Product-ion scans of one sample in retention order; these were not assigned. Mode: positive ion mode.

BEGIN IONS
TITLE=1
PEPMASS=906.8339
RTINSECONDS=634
226.952 100
430.918 36
362.924 26
158.963 14
836.676 11
498.881 10
837.670 9
363.934 7
656.463 7
294.935 6
359.956 6
634.873 6
566.858 5
625.440 5
597.482 5
197.092 5
226.901 5
174.929 5
481.891 5
151.156 4
132.982 4
END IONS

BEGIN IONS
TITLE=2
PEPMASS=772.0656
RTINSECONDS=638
226.953 100
362.921 38
430.914 25
294.939 10
498.904 7
770.504 6
158.973 6
226.899 5
321.281 4
430.821 4
173.155 4
158.956 3
227.941 3
769.495 3
364.946 3
566.876 3
727.450 3
270.968 3
634.888 3
362.785 3
200.948 3
200.922 3
END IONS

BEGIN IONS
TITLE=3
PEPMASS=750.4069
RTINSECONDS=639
709.379 100
710.378 58
711.377 51
712.376 20
226.949 10
270.977 8
135.003 8
200.957 7
750.406 7
709.221 6
710.268 5
713.391 5
713.327 4
216.942 3
693.346 3
227.964 3
362.924 3
184.074 3
711.224 3
260.928 3
341.884 3
347.200 3
END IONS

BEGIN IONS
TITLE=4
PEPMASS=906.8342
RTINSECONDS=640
226.953 100
362.923 29
430.917 26
294.941 13
158.969 8
362.873 6
498.904 5
766.473 5
294.914 4
200.952 4
566.767 4
243.941 4
326.180 3
294.880 3
437.846 3
END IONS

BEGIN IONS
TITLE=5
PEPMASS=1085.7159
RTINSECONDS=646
226.952 100
158.962 42
336.918 11
881.750 11
474.931 8
472.898 8
270.999 6
882.749 6
227.947 6
430.931 6
159.971 5
540.893 5
226.885 5
270.974 5
158.917 4
886.568 4
406.951 4
431.911 4
294.938 4
653.957 4
803.453 4
608.897 4
END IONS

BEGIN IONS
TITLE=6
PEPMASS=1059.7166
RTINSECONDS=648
226.951 100
158.967 41
430.910 16
855.725 14
239.096 11
227.041 8
784.508 8
855.801 7
311.020 7
380.956 7
226.903 7
447.903 6
200.950 6
299.053 6
241.092 6
881.760 6
1056.781 6
850.684 6
826.529 6
356.083 6
270.983 6
176.052 5
END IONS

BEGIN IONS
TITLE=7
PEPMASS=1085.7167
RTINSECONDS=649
226.952 100
158.964 56
882.757 10
1081.256 9
1082.261 9
216.923 8
1083.253 7
474.937 6
498.900 6
472.894 5
883.733 5
336.935 5
430.914 5
226.874 4
882.860 4
159.966 4
398.920 4
270.013 4
608.873 4
881.740 4
362.929 4
676.837 4
END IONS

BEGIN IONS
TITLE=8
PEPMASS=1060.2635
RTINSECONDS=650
226.954 100
158.966 53
1060.256 45
167.061 12
1057.795 11
855.748 9
239.098 9
377.137 9
583.882 9
200.948 8
226.894 7
374.232 7
447.984 7
725.571 7
362.920 6
430.911 6
1058.761 6
159.969 6
540.867 6
881.764 6
1057.745 6
311.917 6
END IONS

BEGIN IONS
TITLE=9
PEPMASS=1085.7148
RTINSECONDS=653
226.951 100
158.967 58
270.980 10
406.937 7
158.925 7
881.787 5
420.889 4
881.724 4
216.923 4
227.956 4
1082.270 4
770.857 3
882.772 3
612.027 3
174.044 3
442.869 3
END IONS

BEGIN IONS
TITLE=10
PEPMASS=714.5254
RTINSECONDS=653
714.523 100
645.541 40
646.550 15
226.949 6
647.540 4
646.451 3
652.462 3
387.288 3
323.301 2
645.374 2
654.480 2
200.939 2
158.962 2
711.557 2
290.231 2
185.100 2
115.107 2
647.399 2
115.124 2
311.185 2
309.133 2
643.532 2
END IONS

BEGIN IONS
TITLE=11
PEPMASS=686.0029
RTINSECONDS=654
619.520 100
620.547 46
620.514 41
184.076 31
158.968 21
226.947 15
349.049 15
621.548 14
599.540 14
END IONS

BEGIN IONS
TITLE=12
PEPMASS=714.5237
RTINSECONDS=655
714.526 100
645.540 33
646.545 16
647.549 6
712.583 3
711.554 2
200.948 2
648.564 2
712.524 2
214.155 2
573.428 2
654.480 2
644.554 2
646.445 2
643.479 1
573.385 1
135.000 1
231.190 1
END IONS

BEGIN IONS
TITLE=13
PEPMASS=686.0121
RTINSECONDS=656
619.515 100
620.542 57
683.614 32
158.962 25
218.929 24
615.572 24
350.066 23
155.103 22
END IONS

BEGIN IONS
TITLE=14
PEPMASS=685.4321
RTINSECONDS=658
685.433 100
619.517 8
239.080 6
682.609 6
683.612 6
342.206 5
336.286 5
END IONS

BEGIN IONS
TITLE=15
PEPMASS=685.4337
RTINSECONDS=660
685.434 100
226.953 11
619.522 10
184.079 8
664.591 5
617.513 5
END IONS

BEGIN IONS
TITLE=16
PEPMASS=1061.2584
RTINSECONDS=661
226.952 100
1059.243 73
1061.263 53
158.970 45
1058.771 10
239.095 10
855.728 10
243.947 8
227.966 8
135.005 6
652.903 6
856.728 6
1057.786 6
315.985 6
654.813 5
END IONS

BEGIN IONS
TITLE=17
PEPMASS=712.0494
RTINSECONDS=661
645.538 100
646.541 50
323.292 23
652.450 19
173.152 19
231.196 18
573.400 17
226.936 15
573.089 13
214.153 12
528.482 12
324.277 12
577.248 11
653.417 11
709.570 11
146.971 10
226.963 10
302.985 9
576.243 9
173.109 9
307.243 9
653.464 9
END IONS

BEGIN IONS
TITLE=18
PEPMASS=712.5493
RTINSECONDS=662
645.545 100
573.401 72
573.879 47
646.540 38
323.285 21
645.428 19
373.184 17
574.398 17
173.141 16
647.553 14
226.954 13
646.482 12
231.199 12
646.604 11
709.512 10
291.199 10
574.983 10
709.346 9
135.007 9
233.030 9
383.132 9
445.220 9
END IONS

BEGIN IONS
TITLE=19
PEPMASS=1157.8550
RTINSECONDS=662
226.952 100
294.938 20
1157.839 15
158.964 10
227.961 9
474.943 6
1154.880 5
423.152 4
777.799 4
135.008 4
294.855 4
294.892 4
END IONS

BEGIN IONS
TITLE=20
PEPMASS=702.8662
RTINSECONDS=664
226.951 100
158.966 26
362.936 12
335.186 7
184.069 7
227.957 6
294.934 6
430.914 4
200.947 3
335.161 3
228.965 3
240.064 3
631.593 3
699.624 3
136.008 3
336.179 3
253.970 2
END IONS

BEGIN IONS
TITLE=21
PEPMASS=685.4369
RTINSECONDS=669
685.430 100
619.503 8
371.137 6
158.948 5
200.955 5
END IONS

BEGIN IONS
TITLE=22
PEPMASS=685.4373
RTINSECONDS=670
685.438 100
226.942 7
683.503 7
619.487 6
184.067 6
228.969 5
END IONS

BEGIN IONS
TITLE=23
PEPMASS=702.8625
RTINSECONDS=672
226.951 100
158.963 30
362.930 10
294.934 7
184.080 5
226.905 5
227.957 4
699.552 4
430.934 3
184.057 3
158.870 3
430.901 3
371.231 3
363.912 3
140.003 3
365.175 2
END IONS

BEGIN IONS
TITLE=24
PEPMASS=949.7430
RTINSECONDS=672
881.754 100
882.756 63
883.746 21
270.976 15
578.524 13
226.947 12
577.516 11
599.498 11
474.940 10
336.931 9
625.512 9
884.726 8
882.634 7
430.922 7
881.550 7
200.952 6
600.500 6
265.109 5
158.965 5
406.942 5
603.517 5
202.990 5
END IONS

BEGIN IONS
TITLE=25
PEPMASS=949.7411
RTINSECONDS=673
881.751 100
882.760 49
270.978 21
883.760 14
882.675 12
146.982 12
336.916 10
200.955 10
226.950 10
404.919 9
881.619 8
599.504 8
884.764 6
158.971 6
883.641 6
600.428 5
882.599 5
542.925 4
603.541 4
600.508 4
430.908 4
599.424 4
END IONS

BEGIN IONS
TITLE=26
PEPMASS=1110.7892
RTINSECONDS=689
226.953 100
158.969 41
430.911 24
498.916 24
362.915 22
566.912 18
227.952 16
702.871 12
634.855 11
226.910 10
770.881 8
566.847 7
302.970 6
570.083 6
744.571 6
364.895 5
907.785 5
END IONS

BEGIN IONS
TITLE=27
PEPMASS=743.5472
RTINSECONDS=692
743.548 100
270.971 47
226.954 25
671.611 22
135.007 21
158.965 16
336.931 14
741.609 14
599.508 13
404.907 12
200.955 12
406.961 12
672.631 11
134.019 11
269.991 11
540.884 10
181.087 10
323.276 10
474.947 10
673.617 10
468.968 9
336.904 8
END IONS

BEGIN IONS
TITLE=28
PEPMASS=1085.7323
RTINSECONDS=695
226.950 100
158.963 40
882.760 13
474.940 12
542.929 9
270.972 8
227.966 6
542.904 6
540.888 6
477.167 6
336.919 5
599.010 5
498.888 5
255.023 5
475.943 5
409.253 5
881.769 5
END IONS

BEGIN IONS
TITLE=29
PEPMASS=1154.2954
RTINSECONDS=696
226.949 100
1152.296 53
1151.297 39
1151.260 31
294.941 20
158.960 16
566.885 14
270.984 11
472.914 11
610.914 10
200.949 10
498.904 10
542.912 9
610.883 8
855.727 8
362.928 7
608.841 7
404.872 7
295.932 6
540.878 6
882.796 6
746.900 6
END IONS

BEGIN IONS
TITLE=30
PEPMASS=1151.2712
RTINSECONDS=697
226.952 100
158.965 30
294.937 22
881.767 15
362.925 15
430.885 13
540.871 12
371.104 11
372.076 9
356.057 9
355.081 9
285.018 8
474.931 7
299.055 7
566.889 7
480.912 7
610.919 7
357.022 7
360.034 7
404.915 6
393.897 6
808.484 6
END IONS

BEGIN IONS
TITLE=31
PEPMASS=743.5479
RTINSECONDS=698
743.549 100
270.977 15
226.953 9
200.953 7
336.927 6
599.500 5
673.586 4
404.915 4
323.291 3
265.954 3
674.554 3
447.909 3
324.302 3
338.964 3
474.937 3
741.541 3
741.627 2
268.925 2
406.940 2
173.143 2
214.162 2
362.929 2
END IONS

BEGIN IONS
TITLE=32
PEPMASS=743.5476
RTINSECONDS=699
743.546 100
270.976 11
200.954 6
226.949 4
404.911 3
406.948 3
336.934 2
741.601 2
231.193 2
185.135 2
323.273 2
268.932 2
158.964 2
673.584 1
181.084 1
472.906 1
117.097 1
269.990 1
673.465 1
214.155 1
218.918 1
540.894 1
END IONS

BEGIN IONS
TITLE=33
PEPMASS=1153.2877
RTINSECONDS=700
226.953 100
294.925 22
158.963 20
1153.274 17
430.906 15
1151.246 13
610.918 12
474.927 10
362.937 10
1151.304 10
406.958 8
270.977 7
299.071 6
566.884 6
881.757 6
542.904 6
429.092 6
882.755 6
907.786 5
814.863 5
676.858 5
200.944 5
END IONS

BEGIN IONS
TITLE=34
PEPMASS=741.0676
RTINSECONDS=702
670.606 100
173.155 88
226.957 86
265.970 77
674.576 77
671.612 71
673.564 70
158.970 54
670.549 53
404.890 50
200.939 49
214.155 38
158.951 34
472.858 33
185.141 32
265.942 30
599.451 30
336.940 29
184.074 28
362.954 28
313.273 27
430.912 25
END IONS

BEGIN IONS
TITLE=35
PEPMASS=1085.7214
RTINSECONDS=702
226.953 100
158.964 57
474.933 15
270.982 14
362.923 13
430.905 11
226.910 9
542.895 6
882.728 6
406.952 5
566.879 4
472.893 4
608.883 4
702.863 4
809.478 4
1083.829 4
406.912 4
542.954 3
END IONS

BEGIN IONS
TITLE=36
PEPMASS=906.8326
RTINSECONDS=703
226.952 100
362.920 42
430.908 30
294.936 13
158.969 9
431.919 7
626.528 6
498.906 5
158.948 5
226.899 5
566.869 4
294.879 4
293.146 3
366.940 3
634.881 3
498.876 3
243.938 3
369.330 3
298.007 3
367.087 3
END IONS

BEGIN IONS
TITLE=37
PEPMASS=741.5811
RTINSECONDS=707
226.954 100
336.927 51
200.952 44
173.153 41
404.911 31
115.115 28
671.628 24
323.280 24
673.594 23
158.959 23
265.967 21
670.602 20
599.430 20
174.125 18
249.212 18
674.586 18
599.471 18
362.928 17
675.573 17
400.964 17
191.145 17
536.999 17
END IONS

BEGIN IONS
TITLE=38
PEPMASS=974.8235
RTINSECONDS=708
226.953 100
362.927 57
430.921 35
907.763 15
430.864 13
498.895 12
294.942 12
227.954 11
158.965 11
634.870 10
908.756 9
566.878 6
362.860 5
702.860 5
363.906 5
364.927 5
431.914 5
134.991 4
228.950 4
265.971 4
566.821 3
635.840 3
END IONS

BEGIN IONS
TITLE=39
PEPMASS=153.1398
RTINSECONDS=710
153.141 100
125.109 12
111.097 5
107.077 4
127.054 4
END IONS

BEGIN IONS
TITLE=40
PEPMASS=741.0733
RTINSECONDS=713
226.953 100
200.953 63
672.613 39
115.111 34
270.981 34
173.150 34
673.531 32
336.930 30
265.948 27
430.910 26
673.577 26
599.469 23
729.574 23
323.303 23
472.916 22
671.640 22
313.233 21
603.012 21
232.891 20
605.011 20
374.208 19
277.164 19
END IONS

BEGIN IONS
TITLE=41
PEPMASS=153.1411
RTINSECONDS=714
153.141 100
125.111 11
112.100 7
97.091 6
96.088 6
112.116 4
END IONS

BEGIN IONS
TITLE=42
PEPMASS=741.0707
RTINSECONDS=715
226.951 100
200.953 89
336.925 71
599.505 66
115.115 62
362.937 54
404.910 50
672.628 48
600.512 46
265.963 42
379.907 42
673.537 41
540.887 41
673.620 37
135.004 37
674.576 35
400.055 34
444.001 31
323.284 30
543.378 30
260.956 29
162.053 28
END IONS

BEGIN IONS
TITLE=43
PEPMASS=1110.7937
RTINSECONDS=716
226.954 100
430.910 54
498.893 34
566.892 33
362.927 28
158.965 26
270.974 13
634.872 12
702.834 11
702.873 10
770.837 9
227.962 9
431.921 7
911.426 6
432.879 6
256.952 5
703.855 5
908.773 5
298.040 5
380.948 5
END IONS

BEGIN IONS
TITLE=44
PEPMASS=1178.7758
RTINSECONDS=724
226.952 100
430.916 66
566.885 44
362.932 34
498.903 33
702.882 21
634.876 16
770.835 15
294.930 14
838.857 13
430.823 12
362.881 12
702.799 11
881.749 10
270.967 10
974.809 8
362.837 7
907.782 7
567.905 7
431.913 7
175.040 7
474.918 7
END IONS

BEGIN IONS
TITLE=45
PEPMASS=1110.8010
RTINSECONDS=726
226.952 100
430.911 62
362.917 40
498.902 37
566.881 28
294.938 26
702.870 26
430.863 23
158.968 16
770.858 15
634.867 13
634.900 12
226.909 12
838.845 11
216.924 9
834.493 9
158.951 8
509.192 7
826.520 7
270.966 7
200.948 7
226.887 7
END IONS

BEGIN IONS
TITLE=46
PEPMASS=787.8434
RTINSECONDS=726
226.954 100
645.483 36
158.963 27
243.938 27
646.490 25
743.456 16
244.971 16
226.922 14
120.969 14
784.467 14
785.499 13
200.955 13
164.011 12
378.921 11
174.954 9
645.383 9
362.936 9
727.488 9
433.221 8
623.517 8
184.071 8
745.461 8
END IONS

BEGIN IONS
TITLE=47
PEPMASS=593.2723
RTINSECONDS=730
593.270 100
142.940 8
142.916 4
226.954 3
253.880 3
320.862 2
471.307 2
249.904 2
591.171 2
591.376 2
221.926 2
241.084 2
END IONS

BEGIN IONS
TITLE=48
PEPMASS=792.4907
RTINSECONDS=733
792.489 100
226.953 52
184.075 50
167.982 34
542.487 32
725.557 29
666.486 25
164.010 18
200.954 17
667.476 14
753.483 14
146.986 14
185.991 14
158.961 13
216.925 12
726.560 12
593.273 12
336.927 11
543.500 11
124.940 10
120.970 8
655.513 8
END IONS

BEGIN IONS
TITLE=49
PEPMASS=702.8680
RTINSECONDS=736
226.953 100
184.075 33
158.966 18
362.928 14
430.911 4
227.955 4
294.940 3
228.958 2
185.077 2
159.979 1
200.947 1
END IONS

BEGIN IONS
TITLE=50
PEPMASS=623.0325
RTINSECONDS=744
540.007 100
623.030 82
477.984 45
558.008 29
393.966 28
475.992 28
455.971 22
415.972 17
331.950 15
541.016 15
413.979 13
457.983 12
351.955 10
353.959 9
125.992 9
557.959 9
269.943 7
287.935 7
395.964 6
559.017 6
478.967 6
477.930 6
END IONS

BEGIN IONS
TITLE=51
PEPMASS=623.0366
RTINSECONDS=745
540.003 100
623.030 79
477.990 37
558.019 29
393.972 24
455.987 24
475.995 20
415.971 15
351.959 14
331.955 13
541.006 12
413.964 10
329.960 8
289.949 8
373.961 7
414.966 7
291.931 7
353.957 6
475.942 6
204.981 6
371.968 6
352.945 6
END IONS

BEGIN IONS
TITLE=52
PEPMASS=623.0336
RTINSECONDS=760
540.005 100
623.033 98
477.988 40
558.020 36
393.970 25
455.989 24
475.988 22
413.975 19
415.970 18
541.005 12
351.962 11
331.949 11
289.943 7
353.957 7
269.935 7
478.986 7
373.964 7
457.980 6
274.934 5
287.946 5
349.962 5
559.011 4
END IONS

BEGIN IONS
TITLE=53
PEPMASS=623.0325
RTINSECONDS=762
540.003 100
623.032 96
477.988 42
558.018 37
475.995 24
393.971 24
455.987 23
331.957 15
415.974 14
413.976 14
541.005 13
351.958 11
289.946 9
457.986 7
290.931 6
371.964 6
478.990 6
395.963 5
349.971 5
539.893 5
329.958 5
559.022 4
END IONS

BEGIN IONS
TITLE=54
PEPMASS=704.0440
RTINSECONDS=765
644.009 100
184.076 27
643.930 12
645.023 12
644.981 10
535.948 5
624.010 5
260.852 5
END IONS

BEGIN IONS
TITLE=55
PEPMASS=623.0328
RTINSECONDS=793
540.006 100
623.032 92
477.988 42
558.021 36
393.969 21
455.988 20
475.994 20
413.978 16
331.955 13
541.009 12
351.961 11
415.970 11
287.947 8
289.943 7
457.984 6
125.995 6
353.953 6
329.960 6
291.940 6
478.991 5
559.019 5
292.927 5
END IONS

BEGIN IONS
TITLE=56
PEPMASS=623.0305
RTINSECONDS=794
540.005 100
623.031 78
477.990 37
558.018 30
393.968 24
455.988 21
475.994 18
331.955 14
415.973 13
351.960 10
541.006 10
413.980 10
287.948 9
291.941 7
289.946 6
373.961 6
457.979 6
478.989 5
290.924 5
353.956 5
125.994 5
269.942 5
END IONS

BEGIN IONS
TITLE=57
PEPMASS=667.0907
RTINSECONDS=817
622.030 100
623.025 18
539.997 12
539.955 6
477.989 5
331.901 4
476.005 4
394.795 4
508.807 4
END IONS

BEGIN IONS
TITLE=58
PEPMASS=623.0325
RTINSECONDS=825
540.007 100
623.031 83
477.988 39
558.017 35
475.991 26
393.968 24
455.989 18
413.977 17
415.970 16
541.005 12
331.954 11
351.958 8
457.984 6
291.940 6
478.993 6
353.956 5
289.939 5
373.965 5
290.928 5
349.963 5
494.009 5
287.952 5
END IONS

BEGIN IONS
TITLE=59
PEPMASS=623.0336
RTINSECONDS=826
540.007 100
623.033 95
477.990 42
558.019 31
475.993 30
393.968 23
413.978 22
455.986 18
415.970 17
331.954 15
541.007 14
351.959 12
478.985 7
289.947 7
395.969 6
457.980 6
287.950 6
559.021 6
353.955 6
248.979 5
274.931 5
311.946 5
END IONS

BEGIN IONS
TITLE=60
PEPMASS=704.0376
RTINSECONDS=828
644.014 100
643.934 18
645.025 13
602.034 11
360.033 6
501.959 6
602.982 6
END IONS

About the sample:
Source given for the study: animalia
MS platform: maXis
Preparation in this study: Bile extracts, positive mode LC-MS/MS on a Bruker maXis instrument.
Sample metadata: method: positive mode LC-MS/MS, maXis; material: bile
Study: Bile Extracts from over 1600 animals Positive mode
